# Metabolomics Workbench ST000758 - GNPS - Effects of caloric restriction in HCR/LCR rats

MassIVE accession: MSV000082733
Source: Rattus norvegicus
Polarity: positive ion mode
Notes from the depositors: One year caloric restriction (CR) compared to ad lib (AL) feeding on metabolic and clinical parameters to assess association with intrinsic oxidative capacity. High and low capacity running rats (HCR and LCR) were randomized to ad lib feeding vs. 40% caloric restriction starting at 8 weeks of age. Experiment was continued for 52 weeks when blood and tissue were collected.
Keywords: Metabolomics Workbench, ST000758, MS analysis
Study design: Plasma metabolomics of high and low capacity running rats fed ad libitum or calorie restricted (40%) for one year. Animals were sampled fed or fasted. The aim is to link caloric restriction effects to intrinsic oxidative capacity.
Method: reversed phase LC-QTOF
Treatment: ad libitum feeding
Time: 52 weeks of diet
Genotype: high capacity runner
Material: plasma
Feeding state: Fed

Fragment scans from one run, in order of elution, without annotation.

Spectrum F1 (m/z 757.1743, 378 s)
productMz: [184.073,369.340,370.352,478.323,754.523,703.561,628.948,516.506,686.562,124.998,576.526,722.566,755.545,717.590,704.580,185.078,367.325,727.505]
h: [100,10,8,8,8,8,7,7,6,6,6,5,5,5,5,4,3,3]

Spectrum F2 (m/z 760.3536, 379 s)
productMz: [184.073,185.076,186.077,758.127,125.000,86.098,497.340]
h: [100,52,24,12,6,2,2]

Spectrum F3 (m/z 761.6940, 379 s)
productMz: [184.073,185.076,186.078,759.129,187.080,125.000]
h: [100,48,35,6,5,3]

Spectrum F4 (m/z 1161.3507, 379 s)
productMz: [782.562,758.566,780.546,759.569,781.551,806.566,783.564,784.579,184.072,804.542,805.545,760.584,785.570,808.567,721.479,1152.864,761.568]
h: [100,82,37,30,22,18,17,13,13,11,11,6,4,3,3,3,2]

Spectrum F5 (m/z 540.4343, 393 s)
productMz: [369.349,327.204,505.451,368.341,523.534,523.413,370.367,367.337,287.267,371.359,505.530,133.084,523.387,523.506,89.063,147.116,233.231,95.088]
h: [100,15,11,11,7,6,4,4,3,3,3,3,3,3,3,2,2,2]

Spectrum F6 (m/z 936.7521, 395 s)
productMz: [936.742,883.696,589.480,801.618,901.701,627.461,865.686,759.572,545.377,783.608,761.589,277.215,645.467,467.374,505.352,529.390,777.580,661.500]
h: [100,22,16,9,8,8,7,6,5,5,5,4,4,3,3,3,3,2]

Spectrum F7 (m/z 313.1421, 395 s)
productMz: [149.021,91.057,205.082,313.143,296.228,295.217]
h: [100,56,35,27,9,4]

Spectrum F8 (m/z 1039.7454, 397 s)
productMz: [1022.690,966.636,910.565,781.414,747.497,965.613,968.760,756.550,784.564,810.596,893.543,734.554,184.074,968.729,735.563,1004.671,370.362,705.496]
h: [100,92,27,18,8,7,7,6,6,5,5,5,5,5,5,4,4,4]

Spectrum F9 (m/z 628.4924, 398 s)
productMz: [369.349,628.495,593.449,371.355,313.283,610.479,593.511,371.086,355.063,371.100,370.349,207.111,135.118,147.118,223.086,397.382,225.112,217.191]
h: [100,46,9,9,7,7,7,6,6,6,6,5,5,5,4,3,3,3]

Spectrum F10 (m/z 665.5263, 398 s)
productMz: [665.519,648.559,59.066,351.302,297.133,370.365,184.076,369.310,259.240]
h: [100,10,8,5,3,2,1,1,1]

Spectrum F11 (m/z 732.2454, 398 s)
productMz: [184.073,185.078,369.348,715.527,714.541,714.598,729.260,383.330,125.000]
h: [100,12,9,6,5,3,3,3,3]

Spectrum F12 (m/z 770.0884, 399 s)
productMz: [184.073,369.349,185.076,761.586,760.578,762.591,125.001,370.352,767.123,734.554]
h: [100,21,15,13,11,8,4,3,2,2]

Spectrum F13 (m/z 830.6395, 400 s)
productMz: [772.582,830.631,184.073,795.607,771.487,647.496,369.348,777.596,219.175,770.103,813.569]
h: [100,55,16,10,6,5,4,3,2,2,2]

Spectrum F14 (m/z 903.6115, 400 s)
productMz: [903.619,219.174,524.275,631.321,843.570,687.386,742.442,519.198,575.260,468.207,743.433,686.369,868.678,217.159,630.300,817.544,594.357,552.347]
h: [100,58,46,31,25,20,14,14,14,12,11,11,7,7,6,6,6,6]

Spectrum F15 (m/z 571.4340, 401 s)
productMz: [370.354,369.351,161.133,147.116]
h: [100,33,3,2]

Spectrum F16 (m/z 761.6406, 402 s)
productMz: [184.074,185.076,759.139,125.000,86.098,497.342,496.338,578.520]
h: [100,45,16,7,3,3,2,2]

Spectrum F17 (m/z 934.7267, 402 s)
productMz: [934.726,899.693,881.684,605.474,643.456,589.478,775.564,293.210,277.216,783.602,519.329,545.378,491.412,587.458,799.606,467.365,781.589,313.274]
h: [100,30,22,22,21,16,15,7,3,2,2,2,2,1,1,1,1,1]

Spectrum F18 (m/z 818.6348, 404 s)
productMz: [760.582,818.623,184.073]
h: [100,32,13]

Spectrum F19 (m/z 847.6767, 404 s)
productMz: [760.581,184.073]
h: [100,10]

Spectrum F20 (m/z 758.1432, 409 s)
productMz: [184.073,370.354,369.349,371.358,704.562,317.213,686.543,335.220,739.620,299.200,318.208]
h: [100,42,27,7,5,3,3,3,3,2,2]

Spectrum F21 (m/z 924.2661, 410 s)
productMz: [924.267,371.101,355.069,429.085,445.119,889.233,503.100,519.140,341.021,864.516,281.048,223.064,299.072,266.995,577.116,811.599,810.594,415.043]
h: [100,22,17,16,14,12,5,5,5,4,4,3,2,2,2,2,2,1]

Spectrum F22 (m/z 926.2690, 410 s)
productMz: [926.262,811.607,891.234,373.099,810.606,356.068,355.067,371.105,372.098,357.067,429.085,891.211,447.108,447.127,445.127,430.083,431.073,430.100]
h: [100,19,15,13,11,10,9,8,8,7,7,6,4,4,4,3,3,3]

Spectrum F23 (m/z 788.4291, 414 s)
productMz: [184.074,185.077,186.078,786.066,125.001,786.594]
h: [100,49,21,12,5,3]

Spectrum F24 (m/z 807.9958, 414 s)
productMz: [787.601,786.597,184.074,788.604,185.076]
h: [100,92,42,26,6]

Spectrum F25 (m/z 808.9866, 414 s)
productMz: [787.601,788.602,749.505,184.074,625.514,789.605,786.597,603.532,790.610,185.077,146.982,750.516,186.080,791.639,626.513,805.988]
h: [100,94,75,74,65,48,43,17,8,7,6,5,3,3,3,3]

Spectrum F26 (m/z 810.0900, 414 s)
productMz: [184.074,807.996,125.001,808.580,786.597]
h: [100,8,4,3,2]

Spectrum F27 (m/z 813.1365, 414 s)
productMz: [184.074,185.077,186.079,125.001,810.605]
h: [100,25,10,3,2]

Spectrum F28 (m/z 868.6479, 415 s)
productMz: [810.596,868.648,184.074]
h: [100,23,11]

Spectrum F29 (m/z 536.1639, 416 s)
productMz: [536.163,281.051,503.106,519.138,415.034,299.061,326.966,341.018,147.065,149.045,221.084,265.023,297.085,207.035,359.026,223.066,280.165,73.049]
h: [100,74,30,23,22,16,13,9,7,6,6,3,2,2,2,2,2,2]

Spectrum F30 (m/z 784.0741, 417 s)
productMz: [184.073,369.351,185.077,762.581,370.354,761.580,383.361,125.001,748.596,758.564]
h: [100,25,6,5,4,3,2,2,2,2]

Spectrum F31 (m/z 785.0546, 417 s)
productMz: [184.073,369.351,185.077,381.197,785.055,370.358,363.177,243.208,767.544,383.358,782.092,783.073,749.533,125.001,761.555,782.557,367.335,86.098]
h: [100,49,9,7,6,5,4,3,3,3,3,3,3,3,2,2,2,2]

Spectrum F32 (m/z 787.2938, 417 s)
productMz: [184.073,185.076,785.067,125.001,86.098,524.368]
h: [100,27,11,6,3,2]

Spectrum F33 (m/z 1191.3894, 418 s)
productMz: [786.596,810.594,787.597,1191.381,808.579,809.583,811.601,184.073,788.605]
h: [100,52,22,14,8,7,7,7,2]

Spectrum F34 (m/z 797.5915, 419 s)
productMz: [786.597,184.073,749.507,787.603,788.602,625.511,789.605,502.328,790.609,185.077,603.530,506.359,779.644,608.567]
h: [100,80,13,11,10,9,9,5,4,3,3,2,2,2]

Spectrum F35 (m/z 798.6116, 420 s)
productMz: [369.350,184.073,786.593,787.600,788.602,685.552,703.564,391.283,185.076,335.220,317.212,397.382,502.327,749.503,763.577,745.572,525.429,626.518]
h: [100,95,42,39,20,12,12,9,8,8,6,6,5,4,4,4,4,4]

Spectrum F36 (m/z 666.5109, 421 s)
productMz: [369.351,666.506,649.476,421.290,547.473,369.257,281.138,147.115,135.118,161.131,259.242,287.269,261.262,229.197]
h: [100,76,12,12,11,7,7,4,4,3,2,2,2,2]

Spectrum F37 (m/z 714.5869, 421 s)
productMz: [367.334,714.589,369.349,679.554,551.500,441.318,661.554,696.583,385.341,643.557]
h: [100,39,15,14,12,7,6,5,4,3]

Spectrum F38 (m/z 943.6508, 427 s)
productMz: [908.702,535.526,943.647,890.690,534.523,219.174,524.274,553.535,552.531,631.323,628.465,614.487,264.268,687.388,872.678,575.254,808.614,686.371]
h: [100,95,92,79,63,63,58,52,32,29,20,18,16,14,14,13,12,12]

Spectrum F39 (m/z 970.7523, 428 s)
productMz: [970.740,917.714,899.707,935.724,910.580,661.474,575.498,817.618,835.631,952.696,803.616,795.606,563.465,952.752,765.592,573.484,534.521,277.217]
h: [100,42,15,12,5,3,3,3,3,3,2,2,2,2,2,2,1,1]

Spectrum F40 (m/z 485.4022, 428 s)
productMz: [369.351,369.365,259.248,345.204,412.257,189.165,83.087]
h: [100,48,32,28,10,7,5]

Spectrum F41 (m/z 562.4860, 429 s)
productMz: [517.462,527.443,369.353,195.124,562.479,201.090,545.459,133.085,377.325,159.080,527.476,465.390,89.060,177.115,471.382,151.094,215.140,363.322]
h: [100,34,32,28,18,9,7,6,5,5,4,4,4,3,3,3,3,2]

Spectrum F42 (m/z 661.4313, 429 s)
productMz: [661.433,605.378,493.249,549.308,437.185,383.334,429.375,549.336]
h: [100,30,17,13,6,3,1,1]

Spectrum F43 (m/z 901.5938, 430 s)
productMz: [901.598,219.174,799.504,848.679,814.619,884.701,564.340,866.706,534.523,883.703,743.443,848.635,813.600,800.607,686.375,848.724,813.624,525.263]
h: [100,77,56,56,32,28,24,17,17,13,13,13,12,12,11,11,10,9]

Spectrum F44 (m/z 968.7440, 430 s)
productMz: [968.737,915.700,933.717,897.692,573.487,815.624,589.477,607.491,659.469,950.712,467.376,793.600,951.727,833.638,599.504,801.595,807.611,951.678]
h: [100,40,17,9,3,3,3,2,2,2,2,2,2,2,2,2,2,1]

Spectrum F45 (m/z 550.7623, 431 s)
productMz: [369.366,370.355]
h: [100,25]

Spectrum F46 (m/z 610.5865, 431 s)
productMz: [610.584,369.350,59.064,575.499,339.276,264.270,337.276,593.496,312.258,147.118,355.071,534.537,338.275,593.432,534.513,593.470,608.633,203.179]
h: [100,20,17,5,2,2,1,1,1,1,1,1,1,1,1,1,1,1]

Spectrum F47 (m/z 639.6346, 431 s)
productMz: [639.640,88.113,622.311,534.522,622.416,552.532,566.350,264.270,510.288,510.184,454.124,509.190,370.351,566.243,622.394,566.232,516.530,509.168]
h: [100,38,35,28,18,16,11,11,9,5,5,4,3,3,2,2,2,1]

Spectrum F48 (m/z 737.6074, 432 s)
productMz: [370.352,369.350,702.544,684.539,333.205,701.542,367.339,720.568,334.209,683.546,351.217,719.570,315.193,161.133,352.215,316.201,175.146,147.114]
h: [100,93,34,20,17,9,8,8,8,8,7,7,7,6,5,5,5,4]

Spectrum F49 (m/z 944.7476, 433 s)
productMz: [944.742,891.699,909.709,615.494,873.697,627.453,629.473,791.610,535.522,534.519,536.526,769.589,553.537,785.582,777.600,635.458,277.215,573.486]
h: [100,50,48,16,12,9,6,6,5,5,5,4,4,4,4,4,3,3]

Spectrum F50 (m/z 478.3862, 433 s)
productMz: [88.114,478.382]
h: [100,34]

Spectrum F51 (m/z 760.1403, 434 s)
productMz: [184.073,185.075,575.249,369.348,125.001,579.524,741.627,391.212]
h: [100,6,4,4,4,4,4,3]

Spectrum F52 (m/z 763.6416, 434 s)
productMz: [184.074,185.076,761.147,125.000]
h: [100,32,13,4]

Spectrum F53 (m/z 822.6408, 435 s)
productMz: [822.631,764.602,184.073,763.593,763.526,819.944,185.078,639.536,787.583,369.348]
h: [100,22,14,4,1,1,1,1,1,1]

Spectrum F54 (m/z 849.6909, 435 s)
productMz: [762.596,184.074,791.620]
h: [100,11,3]

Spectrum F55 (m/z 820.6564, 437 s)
productMz: [762.595,184.073]
h: [100,16]

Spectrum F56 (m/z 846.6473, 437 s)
productMz: [788.611,846.650,184.073,575.501]
h: [100,43,10,4]

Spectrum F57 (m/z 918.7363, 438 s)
productMz: [918.731,883.693,865.684,627.458,589.477,605.472,573.486,277.214,801.616,783.608,293.211,785.622,761.590,759.563,609.448,901.698,767.605,847.675]
h: [100,94,44,41,29,15,10,6,5,5,4,4,4,4,3,3,3,2]

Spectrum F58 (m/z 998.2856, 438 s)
productMz: [998.282,371.098,355.068,429.088,445.120,963.241,503.103,341.017,281.049,944.736,945.700,963.676,573.498,980.718,963.713,297.082,223.062,651.142]
h: [100,18,17,15,11,10,8,7,4,3,3,2,2,2,2,2,2,2]

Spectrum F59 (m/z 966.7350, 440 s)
productMz: [966.726,931.696,913.688,605.479,949.699,575.508,589.482,675.452,948.720,948.686,913.649,615.490,930.675,637.487,613.501,293.217,629.471,369.349]
h: [100,22,10,6,4,3,3,3,2,2,2,2,2,2,1,1,1,1]

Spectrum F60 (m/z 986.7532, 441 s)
productMz: [986.754,933.709,951.718,575.503,915.698,695.489,577.513,576.511,677.471,969.740,653.476,659.528,671.474,969.674,601.512,631.492,968.671,659.465]
h: [100,16,15,9,6,3,3,2,2,2,2,1,1,1,1,1,1,1]
